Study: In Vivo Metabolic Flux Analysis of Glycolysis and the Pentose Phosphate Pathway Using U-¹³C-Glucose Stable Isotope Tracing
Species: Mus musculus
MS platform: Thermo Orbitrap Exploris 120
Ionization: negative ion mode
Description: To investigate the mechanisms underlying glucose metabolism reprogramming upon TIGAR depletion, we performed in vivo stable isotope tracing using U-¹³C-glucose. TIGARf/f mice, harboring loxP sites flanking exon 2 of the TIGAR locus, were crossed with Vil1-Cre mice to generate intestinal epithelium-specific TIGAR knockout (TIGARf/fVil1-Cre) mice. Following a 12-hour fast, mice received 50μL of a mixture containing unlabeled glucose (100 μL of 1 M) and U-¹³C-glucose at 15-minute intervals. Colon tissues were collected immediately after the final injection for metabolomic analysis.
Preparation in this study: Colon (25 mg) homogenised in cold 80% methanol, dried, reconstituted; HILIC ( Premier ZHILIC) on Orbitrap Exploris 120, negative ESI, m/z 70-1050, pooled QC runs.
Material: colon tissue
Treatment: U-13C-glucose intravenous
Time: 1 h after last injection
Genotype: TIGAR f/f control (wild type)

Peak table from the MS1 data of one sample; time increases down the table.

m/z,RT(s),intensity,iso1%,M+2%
346.9079,308,1.7e5,-,-
382.8698,308,9.7e5,18,8
180.9000,308,5.2e5,-,-
470.9086,308,2.7e5,-,-
358.9159,308,2.3e5,-,-
260.9337,308,1.7e5,-,-
222.9778,309,1.5e6,-,-
342.9113,309,1.5e6,10,8
188.9626,309,1.4e6,-,-
129.0195,309,7.2e5,-,-
244.9598,309,7.2e5,-,-
306.9810,309,5.2e5,-,-
436.8933,309,5.1e5,-,-
265.9336,309,5.1e5,-,-
924.0421,309,3.6e5,32,-
250.9184,309,3.6e5,-,-
176.8899,309,2.7e5,-,-
425.0807,309,2.7e5,-,-
283.9440,309,2.6e5,-,-
393.0177,309,2.4e5,-,-
779.1106,309,2.0e5,-,-
232.0827,309,1.8e5,-,-
652.0465,309,1.0e6,18,-
86.0111,309,5.1e5,-,-
212.9335,309,4.1e5,-,-
969.1853,309,3.2e5,48,-
73.5673,309,2.6e5,-,-
674.0282,309,2.6e5,-,-
545.0706,309,2.2e5,29,-
198.8932,309,5.5e5,-,-
908.0694,309,4.3e5,-,-
315.0223,309,2.4e5,-,-
170.9520,309,1.9e5,-,-
544.0673,309,1.8e5,-,-
394.9081,309,1.7e5,-,-
194.9004,309,9.7e5,-,-
129.0386,309,8.7e5,-,-
211.9107,309,8.1e5,-,-
149.0556,309,6.3e5,-,-
179.8845,309,6.1e5,-,-
812.0504,309,5.7e5,33,-
130.0417,309,4.1e5,-,-
208.9161,309,3.3e5,-,-
453.1016,309,2.6e5,-,-
282.0384,309,2.4e5,-,-
698.1819,309,2.3e5,-,-
96.9695,309,2.2e5,-,-
760.0793,309,1.8e5,-,-
180.8827,309,1.8e5,-,-
152.0023,309,1.6e5,-,-
101.0244,310,3.8e5,-,-
330.0765,310,2.6e5,-,-
299.0357,310,2.5e5,-,-
219.0703,310,2.4e5,-,-
212.9089,310,2.3e5,-,-
221.0770,310,2.2e5,-,-
946.0244,310,2.2e5,-,-
118.9986,310,2.1e5,-,-
225.0993,310,2.1e5,-,-
687.1067,310,1.8e5,-,-
460.0254,310,1.7e5,-,-
87.0087,310,1.2e6,-,-
307.1147,310,1.1e6,15,-
195.0510,310,1.0e6,8,-
225.0616,310,7.1e5,-,-
362.0412,310,6.1e5,-,-
831.1369,310,5.8e5,45,-
99.0088,310,2.9e5,-,-
366.8651,310,2.0e5,-,-
209.0303,310,2.0e5,-,-
847.1099,310,1.7e5,-,-
238.0391,310,1.3e6,-,-
281.9839,310,1.2e6,-,-
129.0194,310,1.1e6,-,-
218.0670,310,7.0e5,-,-
266.9400,310,6.8e5,-,-
115.0037,310,6.8e5,-,-
165.9602,310,6.6e5,-,-
280.0204,310,6.0e5,-,-
809.1547,310,6.0e5,52,-
248.9293,310,3.5e5,-,-
298.0238,310,3.2e5,-,-
105.0661,310,2.8e5,-,-
139.9809,310,2.3e5,-,-
318.0910,310,2.1e5,-,-
302.0024,310,2.0e5,-,-
331.0459,310,2.0e5,-,-
580.1217,311,1.6e6,21,-
245.9711,311,1.0e6,14,-
227.9607,311,3.3e5,-,-
337.0631,311,2.9e5,-,-
331.0551,311,2.7e5,-,-
74.0247,311,2.6e5,-,-
540.9869,311,2.2e5,-,-
556.9608,311,1.7e5,-,-
407.0125,311,1.3e6,11,-
958.1282,311,6.1e5,43,-
408.9762,311,5.8e5,-,-
131.0454,311,4.3e5,-,-
298.1297,311,2.6e5,-,-
333.0049,311,2.2e5,-,-
353.0367,311,2.2e5,-,-
642.0832,311,2.1e5,-,-
459.0505,311,1.8e5,-,-
936.1470,311,1.5e6,31,15
426.9867,311,1.3e6,-,-
241.0119,311,8.8e5,-,-
795.1981,311,4.5e5,-,-
168.0278,311,4.3e5,-,-
541.1175,311,3.7e5,-,-
184.9709,311,3.1e5,-,-
974.1023,311,2.2e5,-,-
422.9867,311,2.2e5,-,-
576.0478,311,1.8e5,-,-
681.0580,311,1.7e5,-,-
620.1011,311,1.2e6,20,-
165.0405,311,8.7e5,-,-
192.0231,311,6.7e5,-,-
78.9582,311,5.8e5,-,-
703.0399,311,5.2e5,-,-
265.1480,311,3.8e5,-,-
75.0088,311,3.4e5,-,-
464.0551,311,3.3e5,-,-
578.1242,311,2.8e5,-,-
865.0926,312,1.1e6,34,-
201.0710,312,1.0e6,19,22
458.0471,312,5.8e5,-,-
351.0153,312,5.6e5,-,-
274.0376,312,5.0e5,-,-
571.0291,312,2.7e5,-,-
589.0396,312,2.7e5,-,-
625.0611,312,2.6e5,-,-
754.0740,312,2.5e5,-,-
194.9058,312,1.3e6,-,-
881.0667,312,8.1e5,20,-
859.0850,312,7.8e5,-,-
134.0369,312,4.2e5,-,-
112.9856,312,2.7e5,-,-
239.0772,312,2.3e5,-,-
504.9642,312,2.2e5,-,-
193.0258,312,1.8e5,-,-
272.7330,312,1.8e5,-,-
458.0383,312,1.7e5,-,-
273.3430,312,1.6e5,-,-
158.9391,312,5.5e5,-,-
450.9407,312,3.1e5,-,-
355.0411,312,2.5e5,-,-
473.0508,312,2.4e5,-,-
724.0847,312,2.8e5,-,-
100.9336,313,1.6e6,-,-
114.0197,313,4.7e5,-,-
444.0314,313,4.4e5,34,-
777.2073,313,2.6e5,-,-
608.1501,313,2.6e5,-,-
302.0688,313,2.2e5,-,-
602.1036,313,2.1e5,-,-
740.0582,313,1.9e5,-,-
173.0092,313,6.6e5,-,-
366.8651,313,2.7e5,-,-
466.0135,313,2.7e5,-,-
368.9993,313,2.5e5,-,-
193.0264,313,2.0e5,-,-
480.0294,313,1.7e5,-,-
115.9207,313,9.9e5,-,-
125.9653,313,9.4e5,16,-
89.0437,313,8.8e5,-,-
71.0139,313,8.0e5,-,-
231.0623,313,7.9e5,10,-
99.9258,313,3.9e5,-,-
112.0122,313,2.8e5,-,-
90.0470,313,2.6e5,-,-
450.0393,313,2.1e5,-,-
247.9711,313,2.0e5,-,-
294.9936,313,2.0e5,-,-
406.0019,313,1.7e5,-,-
143.9758,313,7.6e5,18,-
135.0403,313,4.2e5,-,-
84.9387,313,2.8e5,-,-
283.1299,313,2.4e5,-,-
384.9715,313,2.3e5,-,-
320.9875,313,1.8e5,-,-
261.0728,314,1.1e6,-,-
301.0654,314,4.5e5,-,-
231.9555,314,3.7e5,-,-
193.0354,314,2.0e5,-,-
323.0474,314,1.8e5,-,-
288.0531,314,7.2e5,-,-
289.0565,314,3.6e5,-,-
331.0137,314,2.2e5,-,-
346.9874,314,2.1e5,34,-
303.0236,314,2.0e5,34,-
136.8917,315,3.8e5,-,-
328.0585,315,3.3e5,-,-
309.0317,315,2.5e5,-,-
265.0830,315,4.5e5,14,-
636.1993,315,2.1e5,40,-
243.0622,315,1.7e5,-,-
217.0078,316,2.1e5,22,-
135.0405,316,2.5e5,-,-
154.0122,316,2.2e5,-,-
236.0152,316,2.6e5,21,-
134.8947,316,1.2e6,-,-
224.0234,316,9.7e5,19,7
78.9590,316,5.6e5,-,-
195.9058,317,9.3e5,-,-
124.0074,317,7.4e5,-,-
112.0517,317,4.6e5,-,-
192.9114,317,3.2e5,-,-
236.9528,317,3.0e5,-,-
334.1257,317,4.8e5,-,-
174.0407,317,1.8e5,-,-
200.0564,317,1.8e5,-,-
112.0517,318,4.7e5,-,-
117.9287,318,3.7e5,-,-
111.0088,318,8.8e5,-,-
478.0481,318,3.1e5,30,-
176.8953,318,3.1e5,-,-
99.0087,318,1.7e5,-,-
422.9539,318,1.1e6,12,4
345.0104,318,8.5e5,10,-
647.0645,318,8.3e5,28,7
669.0465,318,4.0e5,30,-
442.9874,318,3.4e5,-,-
360.9844,318,3.4e5,12,14
287.9818,318,3.2e5,10,-
401.0059,318,2.6e5,-,-
170.0459,318,2.3e5,19,-
382.9954,318,1.9e5,-,-
427.0136,318,3.2e5,14,-
685.0209,318,1.6e5,22,-
175.0441,319,5.5e5,-,-
253.0500,319,5.5e5,15,-
154.9474,319,2.8e5,-,-
156.0302,319,2.4e5,-,-
333.0593,319,2.8e5,11,-
177.0508,319,2.8e5,-,-
156.0302,320,1.0e6,9,3
239.0343,320,2.0e5,-,-
115.0037,320,1.3e6,-,-
273.9661,320,1.1e6,6,4
177.0508,320,3.1e5,-,-
112.0404,320,2.9e5,-,-
278.0258,320,1.7e5,-,-
160.0615,321,3.6e5,14,-
132.0303,321,1.5e6,-,-
115.0037,321,1.1e6,-,-
134.8947,321,9.1e5,-,-
182.0435,321,2.9e5,9,-
201.0255,321,2.7e5,9,-
128.0353,321,2.3e5,-,-
133.0143,322,1.2e6,-,-
160.0615,322,5.8e5,-,-
136.8920,322,2.5e5,-,-
382.1004,322,3.8e5,33,14
323.1460,322,2.6e5,14,-
141.0170,322,8.4e5,-,-
117.9287,322,4.3e5,-,-
129.0194,323,3.5e5,-,-
192.9114,323,2.9e5,-,-
154.0622,323,2.6e5,-,-
273.8831,323,2.3e5,11,-
232.9247,323,2.2e5,-,-
154.9474,323,5.8e5,-,-
217.0030,323,1.1e6,-,-
172.9579,323,4.0e5,-,-
78.9590,323,3.6e5,-,-
114.9341,323,2.0e5,-,-
196.9943,323,1.9e5,-,-
166.9838,323,1.7e5,-,-
333.0593,324,2.4e5,11,-
272.8832,324,9.7e5,-,-
195.9058,324,9.6e5,-,-
176.8953,324,2.7e5,-,-
480.1836,324,2.0e5,-,-
78.9590,324,1.5e6,-,-
101.0244,324,6.3e5,-,-
172.0097,324,3.6e5,-,-
192.9114,324,3.2e5,-,-
337.0777,324,3.0e5,17,-
145.0143,324,2.8e5,-,-
128.0353,324,2.2e5,-,-
96.9696,325,4.3e5,-,-
580.0465,325,5.5e5,21,-
248.9837,325,2.7e5,-,-
596.0203,325,2.3e5,-,-
294.9934,325,1.7e5,-,-
258.0385,325,1.3e6,7,-
212.9626,325,7.0e5,-,-
369.9758,325,4.8e5,-,-
402.9869,325,4.5e5,-,-
365.0019,325,3.9e5,17,-
752.0601,325,3.6e5,31,-
384.9771,325,3.1e5,-,-
216.8538,325,2.8e5,-,-
230.9732,325,2.4e5,-,-
423.0075,325,2.3e5,-,-
304.1150,325,2.0e5,-,-
179.8844,325,1.9e5,-,-
168.9908,325,1.5e6,-,-
366.9656,325,1.5e6,10,7
346.0301,325,1.2e6,-,-
268.9372,325,1.1e6,9,12
197.8950,325,6.6e5,-,-
391.0326,325,6.0e5,16,-
234.9105,325,5.3e5,-,-
351.9191,325,3.8e5,-,-
250.9727,325,3.5e5,-,-
209.0303,325,3.3e5,-,-
563.0811,325,2.8e5,-,-
424.9712,325,2.6e5,-,-
303.0486,325,2.4e5,-,-
441.0692,325,1.9e5,-,-
118.9986,325,1.8e5,-,-
803.0797,325,1.7e5,68,-
138.9802,325,1.6e5,-,-
405.9964,325,1.6e5,-,-
211.0013,326,1.1e6,-,-
800.0700,326,4.4e5,52,39
459.0311,326,3.7e5,-,-
363.0333,326,3.6e5,-,-
406.9144,326,3.2e5,-,-
404.0356,326,3.0e5,-,-
408.0467,326,2.1e5,-,-
460.9924,326,1.6e5,-,-
402.9740,326,1.6e5,-,-
628.0561,326,1.3e6,42,34
203.0866,326,9.9e5,-,-
644.0305,326,5.8e5,38,-
265.1479,326,3.6e5,-,-
216.9446,326,3.5e5,-,-
400.9711,326,2.6e5,-,-
382.9606,326,1.9e5,-,-
562.0777,326,1.9e5,-,-
858.0749,326,1.9e5,-,-
738.1161,326,1.7e5,-,-
705.9994,326,1.0e6,65,36
201.0710,326,5.9e5,21,-
364.9500,326,4.3e5,-,-
684.0513,326,3.6e5,-,-
202.9690,326,3.3e5,-,-
402.9950,326,2.4e5,-,-
367.9601,326,2.1e5,-,-
341.0043,326,1.1e6,17,-
519.0537,326,9.1e5,21,9
99.0088,326,8.5e5,-,-
74.0329,326,8.2e5,-,-
119.0261,326,6.9e5,-,-
344.0144,326,4.8e5,-,-
210.0078,326,4.1e5,-,-
709.0087,326,3.4e5,70,-
906.1107,326,2.8e5,-,-
75.0362,326,2.7e5,-,-
302.5335,326,2.4e5,45,-
100.0121,326,1.8e5,-,-
599.0411,326,1.7e5,-,-
541.0356,326,1.7e5,-,-
172.0008,327,1.0e6,-,-
131.0350,327,7.3e5,-,-
399.0098,327,6.4e5,17,-
577.0588,327,5.9e5,28,-
631.0661,327,4.2e5,56,27
634.0759,327,2.7e5,-,-
298.1296,327,2.0e5,-,-
712.0193,327,1.9e5,-,-
524.9423,327,1.8e5,-,-
402.0200,327,1.6e5,-,-
646.0370,327,1.6e5,-,-
180.8999,327,1.4e6,-,-
954.1208,327,6.3e5,53,51
976.1028,327,2.8e5,79,57
349.9033,327,2.7e5,-,-
992.0762,327,1.7e5,-,-
195.9921,327,1.2e6,-,-
179.8921,327,1.1e6,-,-
165.0405,327,7.7e5,-,-
380.9450,327,7.4e5,16,-
409.0431,327,6.2e5,-,-
398.9554,327,5.5e5,16,-
242.0340,327,5.0e5,-,-
383.9550,327,3.1e5,-,-
220.8949,327,2.9e5,-,-
164.9050,327,2.5e5,-,-
172.0008,328,1.4e6,-,-
314.0188,328,1.3e6,12,-
341.9988,328,9.8e5,-,-
269.9159,328,7.7e5,23,9
192.9000,328,7.5e5,-,-
520.0475,328,6.5e5,15,-
266.9215,328,4.4e5,-,-
248.9571,328,4.0e5,-,-
228.9575,328,3.9e5,-,-
197.9027,328,3.5e5,-,-
350.0499,328,3.4e5,-,-
348.0368,328,3.2e5,-,-
401.9656,328,2.7e5,-,-
361.0177,328,2.7e5,-,-
250.9054,328,2.2e5,-,-
1043.1331,328,2.1e5,-,-
539.0667,328,1.8e5,-,-
717.0690,328,9.3e5,24,11
